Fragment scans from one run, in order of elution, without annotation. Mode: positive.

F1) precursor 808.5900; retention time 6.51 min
Large, > 20 % at m/z 184.0734, 146.9818.
Small, ≤ 20 % at m/z 808.5834, 750.5276, 749.5217, 626.5295, 625.5162, 227.2042, 185.0769, 125.0016, 117.0927, 95.0870, 86.0970, 85.0300.

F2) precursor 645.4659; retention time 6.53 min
Large, > 20 % at m/z 645.4694, 389.2306, 333.2037.
Small, ≤ 20 % at m/z 535.3077, 479.2445, 391.2481, 390.2394, 335.2190, 334.2088, 186.1255, 177.0572, 117.0923, 95.0869, 89.0608.

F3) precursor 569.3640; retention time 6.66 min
Large, > 20 % at m/z 509.4252, 329.1543, 264.2727.
Small, ≤ 20 % at m/z 330.1609, 311.2995, 283.2649, 165.8165, 109.1027, 89.0607, 87.0456, 83.0867, 82.8756.

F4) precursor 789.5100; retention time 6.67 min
Large, > 20 % at m/z 789.5098, 533.2725, 184.0733.
Small, ≤ 20 % at m/z 613.4918, 534.2844, 512.3017, 511.2886, 236.1525, 186.0813, 185.0771, 117.0927, 95.0866, 86.0978, 81.0712.

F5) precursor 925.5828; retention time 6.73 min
Large, > 20 % at m/z 925.5853, 683.3757.
Small, ≤ 20 % at m/z 794.6929, 684.3717, 645.3548, 637.7663, 521.3148, 488.7024, 405.1458, 297.2821, 184.0754, 89.0608, 86.0978, 85.0295.

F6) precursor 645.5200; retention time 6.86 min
Large, > 20 % at m/z 645.5181, 644.5149.
Small, ≤ 20 % at m/z 645.3699.

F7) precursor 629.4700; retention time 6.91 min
Large, > 20 % at m/z 373.2417, 317.2081.
Small, ≤ 20 % at m/z 318.2162, 123.1181, 109.1029, 95.0867, 83.0869, 81.0710.

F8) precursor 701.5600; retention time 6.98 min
Large, > 20 % at m/z 701.5532.
Small, ≤ 20 % at m/z 574.5023, 573.4866, 184.0736, 133.0871, 117.0923, 109.1027, 102.0689, 97.1022, 95.0870, 93.0711, 89.0609, 83.0869, 81.0712.

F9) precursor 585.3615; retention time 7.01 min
Large, > 20 % at m/z 345.1529, 314.1842, 313.1805.
Small, ≤ 20 % at m/z 347.1569, 346.1560, 345.1129, 315.1827, 312.1771, 295.1742, 281.2521.

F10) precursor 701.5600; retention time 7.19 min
Large, > 20 % at m/z 701.5522.
Small, ≤ 20 % at m/z 574.5030, 573.4868, 561.4949, 184.0760, 124.0822, 109.1023, 107.0868, 102.0689, 95.0869, 91.0588, 89.0608, 85.1023, 81.0713.

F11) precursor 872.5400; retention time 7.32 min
Large, > 20 % at m/z 805.5554, 804.5536, 745.4761, 621.4857, 146.9818, 86.0969.
Small, ≤ 20 % at m/z 806.5674, 803.5759, 746.4955, 622.4892, 599.5155, 117.0924, 95.0870, 81.0713.

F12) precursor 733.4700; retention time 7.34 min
Large, > 20 % at m/z 623.5009, 622.4911, 621.4858, 184.0760, 134.9818, 95.0861, 81.0713.
Small, ≤ 20 % at m/z 604.5474, 603.5312, 601.5318, 156.9657, 109.1024, 93.0710, 83.0868.

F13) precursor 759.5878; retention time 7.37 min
Large, > 20 % at m/z 759.5945, 184.0733.
Small, ≤ 20 % at m/z 673.5359, 185.0768, 124.9999, 86.0970.

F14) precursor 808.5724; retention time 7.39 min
Large, > 20 % at m/z 808.5743, 184.0734, 146.9818, 86.0970.
Small, ≤ 20 % at m/z 750.5165, 749.5051, 625.5169, 283.2624, 269.2476, 255.2320, 227.2012, 185.0769, 125.0000, 95.0869.

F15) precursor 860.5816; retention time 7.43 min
Large, > 20 % at m/z 793.5992, 792.5953.
Small, ≤ 20 % at m/z 794.6040, 792.3858, 104.9939.

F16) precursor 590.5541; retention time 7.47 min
Large, > 20 % at m/z 262.2528.
Small, ≤ 20 % at m/z 572.5428, 280.2630, 263.2565, 262.2268, 250.2571, 121.1029, 119.0870, 107.0873, 95.0872, 94.0665, 93.0715, 79.0555.

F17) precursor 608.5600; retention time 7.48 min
Large, > 20 % at m/z 263.2569, 262.2529.
Small, ≤ 20 % at m/z 573.5606, 572.5515, 280.2642, 262.2271, 250.2558, 245.2288, 121.1024, 119.0867, 97.1024, 95.0872, 93.0712, 81.0713.

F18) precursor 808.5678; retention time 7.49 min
Large, > 20 % at m/z 808.5735, 184.0733, 146.9818, 86.0970.
Small, ≤ 20 % at m/z 750.5273, 749.5060, 626.5320, 625.5139, 283.2628, 255.2314, 227.2005, 185.0770, 125.0016, 95.0868.

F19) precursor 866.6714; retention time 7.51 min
Large, > 20 % at m/z 866.6687.
Small, ≤ 20 % at m/z 812.8561, 764.4897, 731.4663, 711.8895, 602.2650, 209.9653, 184.0759, 130.9225, 88.0048.

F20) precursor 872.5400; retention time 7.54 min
Large, > 20 % at m/z 805.5551, 804.5500, 745.4784, 621.4873, 146.9816, 86.0969.
Small, ≤ 20 % at m/z 806.5783, 746.4946, 622.5007, 600.5090, 599.5136, 283.2664, 95.0870, 93.0710.

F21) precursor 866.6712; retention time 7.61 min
Large, > 20 % at m/z 866.6691.
Small, ≤ 20 % at m/z 797.6515, 732.4722, 731.4722, 500.3242, 474.7255, 361.3525, 227.2027, 184.0760, 179.9510, 168.1028, 156.9655, 117.0929, 112.8950.

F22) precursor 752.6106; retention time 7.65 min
Large, > 20 % at m/z 263.2567, 262.2528.
Small, ≤ 20 % at m/z 574.5536, 573.5406, 572.5402, 280.2636, 262.2268, 250.2569, 184.0760, 121.1027, 119.0872, 95.0862, 94.0666, 81.0713.

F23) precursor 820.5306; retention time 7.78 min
Large, > 20 % at m/z 184.0735, 162.9557, 86.0970.
Small, ≤ 20 % at m/z 820.5295, 763.4743, 762.4521, 761.4534, 638.4919, 637.4782, 185.0797, 146.9819, 125.0016, 95.0869, 81.0713.

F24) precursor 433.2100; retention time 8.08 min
Large, > 20 % at m/z 433.2061, 173.0807, 155.0703.
Small, ≤ 20 % at m/z 389.1875, 220.9370, 217.1074, 156.0737, 129.0556, 127.0766, 111.0444, 83.0505.

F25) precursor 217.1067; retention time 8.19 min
Large, > 20 % at m/z 217.1061, 194.9436, 173.0809, 158.0811, 155.0703, 111.0443, 101.0613, 87.0454.
Small, ≤ 20 % at m/z 172.9550, 157.0280, 156.0755, 129.0564, 86.0612, 83.0506.

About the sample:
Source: Zea mays
Mass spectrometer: Q-Exactive
Method: Q-Exactive LC-MS/MS
Health: infected
Data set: 3D-Maize I
Tags: Maize, Metabolomics, LC-MS/MS
